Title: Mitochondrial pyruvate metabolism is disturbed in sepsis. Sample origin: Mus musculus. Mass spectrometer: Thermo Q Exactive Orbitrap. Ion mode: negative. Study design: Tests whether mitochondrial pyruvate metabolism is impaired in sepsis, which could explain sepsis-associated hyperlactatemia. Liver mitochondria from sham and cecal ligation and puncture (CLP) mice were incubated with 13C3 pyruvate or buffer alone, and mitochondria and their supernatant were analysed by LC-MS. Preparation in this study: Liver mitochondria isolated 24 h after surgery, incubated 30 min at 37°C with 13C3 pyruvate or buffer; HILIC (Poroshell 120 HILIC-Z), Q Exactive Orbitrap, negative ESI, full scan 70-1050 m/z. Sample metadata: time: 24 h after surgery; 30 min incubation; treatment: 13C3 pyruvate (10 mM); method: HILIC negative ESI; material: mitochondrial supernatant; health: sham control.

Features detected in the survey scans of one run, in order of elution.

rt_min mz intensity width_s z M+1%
33.17 283.254 4.4e5 6 - -
33.18 714.507 1.4e6 162 1 47
33.20 213.074 6.1e5 265 - -
33.20 466.437 5.9e5 18 - -
33.20 215.073 4.2e5 281 - -
33.20 516.405 3.5e5 17 - -
33.20 615.539 3.0e5 16 - -
33.23 147.030 3.3e5 5 - -
33.24 826.558 5.3e5 204 - -
33.24 329.268 3.3e5 16 - -
33.25 309.289 5.5e5 28 - -
33.25 463.389 4.4e5 37 1 36
33.26 763.509 1.9e6 107 - -
33.26 486.390 5.0e5 21 1 29
33.27 429.369 2.2e6 30 1 26
33.27 697.438 6.0e5 139 - -
33.28 212.081 4.2e5 4 - -
33.30 672.505 3.0e5 77 - -
33.31 762.506 3.5e6 108 - -
33.31 147.030 3.4e5 5 - -
33.32 789.525 7.2e5 121 - -
33.35 527.462 4.1e5 40 - -
33.36 147.030 3.1e5 5 - -
33.38 767.541 9.0e5 172 - -
33.38 791.540 4.5e5 152 - -
33.41 803.562 4.0e5 226 - -
33.42 842.590 3.6e6 254 - -
33.42 788.521 1.4e6 146 - -
33.42 369.347 6.2e5 26 - -
33.43 766.538 1.9e6 172 - -
33.45 147.030 3.3e5 6 - -
33.46 568.506 8.0e5 18 1 34
33.48 850.557 3.1e5 191 - -
33.49 212.070 7.3e5 20 - -
33.50 212.070 6.5e5 18 - -
33.51 841.576 5.4e6 248 - -
33.51 843.593 1.9e6 260 - -
33.51 90.734 6.9e5 145 - -
33.53 408.394 4.4e5 23 - -
33.54 840.573 1.1e7 251 - -
33.54 867.592 1.0e6 205 - -
33.54 468.453 9.2e5 64 - -
33.54 790.536 8.1e5 164 - -
33.55 509.432 7.9e5 27 1 33
33.57 718.313 9.9e5 47 - -
33.57 761.580 4.4e5 100 - -
33.57 147.030 3.4e5 3 - -
33.58 890.588 1.2e6 232 - -
33.59 75.009 1.2e6 7 - -
33.59 570.522 6.9e5 66 1 35
33.59 742.538 6.2e5 127 - -
33.59 819.591 6.2e5 46 - -
33.60 802.558 8.3e5 235 - -
33.60 312.289 3.9e5 45 - -
33.61 866.589 1.8e6 195 - -
33.61 743.541 3.2e5 80 - -
33.62 790.558 4.0e5 103 - -
33.62 768.543 3.1e5 17 - -
33.63 740.523 8.0e5 185 - -
33.64 864.572 6.0e6 264 - -
33.64 528.474 3.0e6 53 - -
33.64 814.558 2.7e6 101 1 52
33.64 93.400 3.1e5 105 - -
33.65 844.595 5.5e5 214 - -
33.65 719.317 3.3e5 44 - -
33.68 214.070 3.8e6 375 - -
33.68 392.363 5.1e5 34 - -
33.68 139.040 3.4e5 131 - -
33.71 564.475 8.1e5 47 1 41
33.72 452.385 8.4e5 35 1 29
33.73 739.510 9.8e5 162 - -
33.73 492.405 7.7e5 20 - -
33.73 828.574 3.5e5 116 - -
33.74 75.009 1.1e6 4 - -
33.76 147.030 3.8e5 5 - -
33.80 471.380 4.0e5 25 - -
33.82 147.030 3.2e5 3 - -
33.84 819.592 6.4e5 40 - -
33.84 212.081 4.4e5 6 - -
33.85 738.506 2.3e6 180 - -
33.85 741.526 4.2e5 156 - -
33.86 457.363 3.6e5 18 1 29
33.87 514.459 7.3e5 62 1 32
33.88 75.009 1.2e6 9 - -
33.89 112.002 5.6e5 315 - -
33.92 542.453 6.5e5 25 1 33
33.93 529.478 9.8e5 54 1 18
33.93 408.347 4.0e5 23 - -
33.93 147.030 3.5e5 5 - -
33.95 453.369 4.5e5 25 - -
33.97 556.470 5.5e5 38 - -
34.02 75.009 1.3e6 2 - -
34.06 594.485 1.0e6 21 - -
34.08 578.490 2.9e6 29 1 39
34.10 147.030 4.3e5 9 - -
34.10 595.489 3.1e5 23 - -
34.11 75.009 1.4e6 3 - -
34.20 141.017 1.1e7 11 - -
34.23 141.019 4.7e5 7 - -
34.24 87.009 2.7e6 86 - -
34.25 145.087 5.2e5 36 - -
34.27 147.030 4.9e5 9 - -
34.29 130.944 8.0e6 58 - -
34.29 202.108 6.6e5 31 - -
34.31 145.014 3.1e5 35 - -
34.35 158.118 4.8e6 21 - -
34.35 188.092 4.0e5 34 - -
34.37 123.012 6.8e5 26 - -
34.38 103.040 3.2e6 40 1 5
34.38 96.960 8.0e5 29 - -
34.39 147.030 4.5e5 8 - -
34.43 130.944 9.7e6 10 - -
34.43 108.996 1.6e6 18 - -
34.43 117.056 8.7e5 28 - -
34.43 130.087 3.8e5 23 - -
34.44 171.066 5.5e5 34 - -
34.44 174.113 5.0e5 28 - -
34.45 169.017 1.5e6 21 - -
34.45 308.146 4.6e5 21 - -
34.45 186.077 3.7e5 32 - -
34.47 318.227 5.4e5 50 - -
34.48 94.981 6.6e5 13 - -
34.48 302.232 5.6e5 34 - -
34.48 147.030 4.3e5 10 - -
34.50 130.944 9.5e6 21 - -
34.50 223.019 8.2e6 6 - -
34.50 116.928 4.7e6 49 - -
34.50 185.043 1.1e6 20 - -
34.50 186.973 4.0e5 13 - -
34.51 113.022 4.0e6 21 - -
34.51 153.056 5.6e5 70 - -
34.51 176.983 3.8e5 12 - -
34.51 172.958 3.7e5 12 - -
34.52 99.006 1.4e6 17 - -
34.52 169.012 7.4e5 17 - -
34.52 157.012 6.0e5 21 - -
34.52 218.986 3.8e5 9 - -
34.53 204.970 5.8e5 9 - -
34.53 171.027 4.3e5 17 - -
34.53 240.121 4.1e5 12 - -
34.54 113.024 1.9e6 213 - -
34.54 99.009 8.4e5 64 - -
34.54 183.027 6.6e5 16 - -
34.54 212.080 4.4e5 9 - -
34.55 169.048 3.7e6 26 1 8
34.55 210.999 5.4e5 44 - -
34.56 181.009 2.7e6 14 - -
34.56 246.980 1.0e6 9 - -
34.56 166.994 5.6e5 11 - -
34.56 221.001 3.9e5 10 - -
34.56 275.009 3.9e5 7 - -
34.56 267.045 3.5e5 18 - -
34.56 194.988 3.1e5 15 - -
34.57 248.996 1.2e6 10 - -
34.57 112.986 1.1e6 25 - -
34.57 288.988 4.8e5 7 - -
34.57 155.033 4.4e5 25 - -
34.58 277.027 1.6e6 10 - -
34.58 303.003 1.5e6 8 - -
34.58 317.019 9.2e5 7 - -
34.58 235.017 7.9e5 10 - -
34.58 195.025 3.6e5 12 - -
34.58 328.983 3.5e5 6 - -
34.58 249.032 3.2e5 10 - -
34.59 263.011 5.2e6 13 1 7
34.59 330.998 1.5e6 11 - -
34.59 385.006 6.1e5 9 - -
34.59 291.042 3.8e5 10 - -
34.59 443.012 3.5e5 8 - -
34.59 373.045 3.2e5 8 - -
34.60 116.972 7.8e5 22 - -
34.61 209.004 2.8e6 23 1 7
34.61 251.050 1.3e6 18 - -
34.61 553.011 3.4e5 9 - -
34.62 345.013 4.9e6 13 1 9
34.62 276.990 4.4e5 16 - -
34.62 583.022 3.3e5 8 - -
34.63 291.006 4.5e6 19 - -
34.63 427.018 2.2e6 12 - -
34.63 333.052 1.0e6 15 1 12
34.63 141.014 9.2e5 6 - -
34.63 413.001 6.7e5 10 - -
34.63 359.029 4.7e5 12 - -
34.64 127.001 1.1e7 7 - -
34.64 567.027 8.6e5 11 - -
34.64 415.056 6.5e5 13 - -
34.64 143.991 4.9e5 26 - -
34.64 225.024 3.2e5 22 - -
34.64 497.060 3.5e5 13 - -
34.64 403.019 3.4e5 13 - -
34.65 373.009 3.0e6 16 1 11
34.65 485.023 9.6e5 11 1 15
34.66 551.032 2.2e6 14 1 16
34.66 455.012 1.4e6 15 1 14
34.66 509.022 7.0e5 12 1 16
34.66 649.030 4.9e5 10 - -
34.66 591.025 3.5e5 9 - -
34.66 731.032 3.2e5 10 - -
34.67 469.028 6.1e6 14 1 12
34.67 633.035 9.6e5 12 - -
